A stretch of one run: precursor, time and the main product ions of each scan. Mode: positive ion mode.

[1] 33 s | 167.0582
strong (>30%): 84.9609 167.0552
medium (5-30%): 102.9694 124.0511 125.0539 126.0674 139.9797 143.9971 144.0414 150.0589 151.0975
weak (<5%): 107.0870 149.0445

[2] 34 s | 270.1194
strong (>30%): 121.0647 252.1223
medium (5-30%): 83.0206 132.0682 134.0327 142.0867 149.0789 176.9762 183.0870 189.1057 195.9629 234.1180 253.0076 253.1257 259.0534
weak (<5%): 130.0918

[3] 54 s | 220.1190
strong (>30%): 220.1194
medium (5-30%): 85.0621 90.0558 116.0409 156.1043 174.1167 178.1199 184.0907 187.0244 193.0295 196.9019 196.9799 202.1097 206.9156 214.9466 218.1069
weak (<5%): 142.0909

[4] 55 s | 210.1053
strong (>30%): 89.0618 103.0405 163.0963
medium (5-30%): 77.0615 87.0446 88.0460 103.0719 118.0471 121.0492 131.0718 133.0881 149.0136 164.1002 164.1529 194.0876 195.1124 195.1295

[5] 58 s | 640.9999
strong (>30%): 192.9660 212.9128 362.3353 364.8780 392.9987 487.0154 518.0134 539.9456 554.2065 562.0128 602.0173 640.9982
medium (5-30%): 288.9378 305.9810 319.9259 331.0019 416.0029 478.9025 514.9327 549.0592 596.8709 601.6987 601.9583 603.0079

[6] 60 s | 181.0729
strong (>30%): 181.0733
medium (5-30%): 97.9690 113.9919 122.0602 129.9813 131.9722 141.9583 157.9604 159.9663 175.9897 176.0261 177.9809
weak (<5%): 161.9470

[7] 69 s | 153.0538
strong (>30%): 95.0904 113.9359 119.0881 126.0988 153.0512

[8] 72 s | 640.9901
strong (>30%): 153.0529 201.0808 274.9404 280.0146 300.0133 320.9618 437.9640 640.9971
medium (5-30%): 244.9301 249.9950 265.9748 307.9512 313.9341 333.2738 337.9881 358.9624 415.9676 433.0939 475.9912 480.9923 507.9928 558.0110 563.7935 592.0766 596.8126 620.7998

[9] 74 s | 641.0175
strong (>30%): 226.9816 247.9306 250.9973 293.3340 320.8469 357.0589 377.8685 393.9722 401.2532 435.9797 440.7556 443.9132 448.1353 455.9802 458.5094 473.7615 501.9973 514.2314 517.4017 534.8237 540.9937 602.0204 621.9786 622.0263 624.3776

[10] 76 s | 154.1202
strong (>30%): 154.1238
medium (5-30%): 81.0690 109.0617

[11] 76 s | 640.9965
strong (>30%): 279.9689 602.0204 613.5134 641.0041
medium (5-30%): 167.9999 198.9054 209.9408 241.0270 268.9226 482.0258 518.0027 532.8546 545.9413 553.9496 557.1359 582.0144 618.0530

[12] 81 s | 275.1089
strong (>30%): 275.1113
medium (5-30%): 84.9599 85.9616 157.0675 189.9864 217.1946 219.9027 225.9391 259.1211 266.0365
weak (<5%): 114.0893 138.9850 179.0103 191.0779 196.9333 206.9945 210.9446 228.9120 231.1515 253.2007

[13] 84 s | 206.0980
strong (>30%): 146.0602 188.0722
medium (5-30%): 118.0663 132.0797 143.0726 144.0825 159.0904 188.0445 189.0706
weak (<5%): 100.0383 114.9689 115.0465 142.0622 160.0961 186.9501 187.9841

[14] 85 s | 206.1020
strong (>30%): 146.0604 188.0707
medium (5-30%): 118.0658 143.0744 144.0779 147.0613 159.0945 189.0748
weak (<5%): 117.0564 148.0819 154.9651 159.0598 160.0813 170.0625 183.0167 188.0447 188.2231 206.1010

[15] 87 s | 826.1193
strong (>30%): 622.0275
medium (5-30%): 117.0555 170.0574 173.0783 188.0693 205.0941 232.9802 250.9200 354.0960 373.9637 389.3641 413.9714 438.7732 443.1064 443.1752 443.5069 451.8618 454.9565 575.8329 622.5242 623.0342 623.0871 623.4106 727.0828
weak (<5%): 205.0715 209.1101 333.9477 371.4150 376.1490 389.8611 455.9719 475.2582 517.9096 622.9563 630.1685 661.0632

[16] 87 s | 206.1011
strong (>30%): 188.0706
medium (5-30%): 118.0668 132.0831 143.0750 144.0802 146.0592 147.0627 159.0924 189.0740
weak (<5%): 115.0520 130.0650 142.0652 170.0624 206.1012

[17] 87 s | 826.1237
strong (>30%): 205.0976 622.0280
medium (5-30%): 127.9926 146.0603 188.0699 200.9052 243.9337 271.9323 288.9275 329.8537 329.9555 353.9529 372.9480 415.9897 422.8034 486.8911 503.3034 558.0153 604.7230 623.0255 653.8636 744.5327 755.8707
weak (<5%): 354.7686 413.9798 443.2693 496.4128 518.0094 621.9041 677.0219 703.9573 781.6393 804.9591

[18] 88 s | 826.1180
strong (>30%): 622.0261
medium (5-30%): 188.0727 189.0785 205.0970 207.0927 211.1055 247.9204 254.9222 288.9330 349.9764 350.9180 351.9512 376.7481 404.1321 413.8738 415.4441 447.0143 462.4875 475.9852 477.9981 484.8545 540.0169 557.9954 558.3397 621.9720 623.0187 624.0466 645.0182 686.9576 743.9614 756.7999 804.8998 812.4875
weak (<5%): 185.9446 688.9709 824.0107

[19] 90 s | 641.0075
strong (>30%): 315.0720 426.7014 451.8181 509.1465 517.7263 536.4186 567.4698 597.7676 602.0192 620.9230 622.0375 640.9987
medium (5-30%): 281.9741 285.9492 379.9405 440.9284 491.1364 500.0097 563.7973 595.1276 599.9656

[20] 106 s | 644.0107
strong (>30%): 644.0123
medium (5-30%): 136.9211 398.9807 420.8385 566.7599 602.0208 640.9941 641.0319
weak (<5%): 239.0264 262.9989 265.9425 274.2630 306.8425 326.8735 339.9966 357.8429 397.7491 411.9793 441.4153 477.9895 486.8930 515.7573 546.0185 558.8119 562.0052 595.1237 601.1663 619.9563 630.7642 637.9832 642.0141

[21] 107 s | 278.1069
strong (>30%): 276.1118
medium (5-30%): 116.0598 167.0201 179.0098 183.9156 199.9604 213.9244 214.9343 218.1100 231.9300 249.0443 259.1128 266.9515 272.9203 273.9289 275.1129

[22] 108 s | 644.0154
strong (>30%): 644.0123
medium (5-30%): 154.9362 331.9470 353.3664 375.0433 382.8030 445.1384 465.1010 496.1237 523.9286 580.9238 602.0190 619.9769 624.4752 637.9394 640.8179 641.0057 641.5134
weak (<5%): 211.1214 274.0839 274.9457 283.9538 290.9419 333.0671 335.8625 358.9902 389.0792 437.9823 472.0710 506.8603 538.0057 575.9589 599.6816 612.0799 624.2321 638.9752

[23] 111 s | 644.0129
strong (>30%): 644.0107
medium (5-30%): 465.4680 521.9781 640.9977 641.5135
weak (<5%): 194.0137 319.7335 331.0891 331.9621 352.0255 413.9668 421.0199 499.9865 500.9453 507.7761 518.8120 537.9083 541.0016 559.2256 561.9968 565.0305 583.2739 587.0273 593.9282 595.7861 602.0333 622.0417 640.8931

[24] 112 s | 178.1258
strong (>30%): 178.1220
medium (5-30%): 91.0563 114.9735 118.9195 118.9815 119.0486 129.0525 153.9582 154.9774 158.9638
weak (<5%): 84.9609 132.9595

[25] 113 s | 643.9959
strong (>30%): 561.0383 602.0134 640.9995 642.0052
medium (5-30%): 179.0029 242.9526 260.9333 289.9742 353.8949 368.9597 387.9108 391.9763 395.9682 407.9845 418.9122 435.0280 435.9594 569.1223 596.0020 603.7207 619.1407 622.0238 641.5036

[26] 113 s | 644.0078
strong (>30%): 644.0077
medium (5-30%): 281.9788 322.0589 331.9462 475.9630 501.5450 522.0010 568.7426 594.9636 600.0581 602.0163 603.0217 640.9916 641.5092
weak (<5%): 191.9512 332.9353 502.9484 517.9939 534.0089 538.8808 589.5419 602.8892 618.9683 642.0626

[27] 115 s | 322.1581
strong (>30%): 303.1467 304.1432
medium (5-30%): 121.1033 147.0641 166.8724 176.9347 184.9759 215.0600 277.1058 278.9181 280.1714 287.0833 300.9845 301.0194 302.6698 315.9356 317.9783 320.1643 322.1549
weak (<5%): 207.0520

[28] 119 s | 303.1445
strong (>30%): 303.1413
medium (5-30%): 154.9347 156.1421 175.0262 189.1226 232.0455 237.0120 273.0681 286.9946 297.0273
weak (<5%): 140.9716 161.0974 213.1404 217.1020 218.9886 219.0964 222.8603 249.9468 299.0229

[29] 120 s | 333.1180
strong (>30%): 333.1146
medium (5-30%): 189.0387 212.0097 224.0910 227.1964 231.0843 240.8898 266.9647 275.1183 296.8694 313.1875 313.2089 314.8701 317.1202 329.2145 331.2177
weak (<5%): 113.0294 203.1242 215.0694 237.9338 249.0659 289.1333

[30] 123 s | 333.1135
strong (>30%): 333.1181
medium (5-30%): 143.0068 144.0747 149.0591 225.0881 231.0852 238.1218 277.1332 289.1026 309.1293 313.0771 317.1191 318.1160 331.1419 331.2249
weak (<5%): 180.1225 233.0227 244.1039 286.9114 297.0885 314.1600

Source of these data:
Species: Homo sapiens
MS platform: maXis impact HD
Extract: 90% ethanol-water
Material: stool (fecal swab)
Method: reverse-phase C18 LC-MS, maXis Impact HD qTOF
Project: American Gut Phase 1 - Metabolomics
Keywords: human, stool, fecal, metabolome
